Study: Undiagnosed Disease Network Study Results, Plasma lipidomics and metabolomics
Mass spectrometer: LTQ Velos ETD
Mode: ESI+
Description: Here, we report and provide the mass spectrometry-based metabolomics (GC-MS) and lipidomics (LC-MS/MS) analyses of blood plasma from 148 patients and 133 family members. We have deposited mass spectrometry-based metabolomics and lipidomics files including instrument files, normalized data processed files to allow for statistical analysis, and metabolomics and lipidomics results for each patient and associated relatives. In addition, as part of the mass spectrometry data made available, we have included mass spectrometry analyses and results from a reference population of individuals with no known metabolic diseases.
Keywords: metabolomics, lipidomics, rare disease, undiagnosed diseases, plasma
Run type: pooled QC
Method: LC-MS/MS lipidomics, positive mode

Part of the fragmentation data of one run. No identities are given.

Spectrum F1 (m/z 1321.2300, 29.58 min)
strong (>30%): 1303.336
medium (5-30%): 575.310 636.388 771.927 786.573 898.715 1009.952 1023.019 1064.956 1108.317 1147.622 1175.872 1187.397 1207.247 1219.340 1235.954 1246.357 1247.324 1261.342 1274.890 1285.396 1286.201

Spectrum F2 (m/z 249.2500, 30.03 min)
strong (>30%): 132.120
medium (5-30%): 118.126 231.155
weak (<5%): 161.163 187.201 189.147 191.213 203.162 207.076 221.189

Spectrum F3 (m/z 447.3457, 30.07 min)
strong (>30%): 85.074 141.095 142.121 289.113 290.142 308.184
medium (5-30%): 86.123 99.075 100.135 149.101 307.128 318.229 388.001 413.157 430.373 431.224
weak (<5%): 363.079 389.206 390.131 403.341 412.248 429.443

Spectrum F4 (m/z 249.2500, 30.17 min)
strong (>30%): 118.140 132.131
medium (5-30%): 231.142
weak (<5%): 191.086 203.236 205.221 207.091 221.204 232.186

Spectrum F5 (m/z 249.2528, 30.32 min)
strong (>30%): 118.138 132.126
medium (5-30%): 231.193
weak (<5%): 187.152 189.095 203.159 205.098 221.249

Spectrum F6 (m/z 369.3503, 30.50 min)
strong (>30%): 161.195 189.216 203.235 215.229 219.254 229.246 233.295 243.283 257.251 259.293 273.262 287.282
medium (5-30%): 201.240 217.225 231.252 245.234 247.274 261.306 271.282 285.260 299.273 313.309

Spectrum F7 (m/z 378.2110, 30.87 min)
strong (>30%): 95.085 97.065 152.847 164.105 165.146 199.134 217.247 257.231 317.147 318.209 320.193 320.878 360.113 360.206 360.263 373.036

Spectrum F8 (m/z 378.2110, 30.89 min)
strong (>30%): 318.299 319.235 360.298 361.198
medium (5-30%): 97.076 113.134 123.141 141.165 142.088 195.184 196.195 248.276 257.170 277.282 293.162 320.249 321.216 332.356 334.172 342.335 343.253 359.254

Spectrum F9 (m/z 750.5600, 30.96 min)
strong (>30%): 95.084 110.883 114.958 127.971 221.112 430.495 441.088 672.399 702.456 732.751

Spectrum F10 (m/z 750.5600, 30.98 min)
strong (>30%): 665.163 689.620 690.479 692.506 731.699 732.694 733.627
medium (5-30%): 255.153 311.248 494.494 523.636 620.370 626.660 661.334 662.376 674.220 676.478 687.336 691.487 714.427 715.379 723.213

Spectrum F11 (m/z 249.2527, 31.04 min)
strong (>30%): 118.081 132.079
medium (5-30%): 231.172
weak (<5%): 123.122 189.095 191.093 193.220 203.173 207.198 213.244

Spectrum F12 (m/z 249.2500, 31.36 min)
strong (>30%): 132.127
medium (5-30%): 118.113 231.193
weak (<5%): 187.151 188.963 191.118 203.132 207.194 232.231
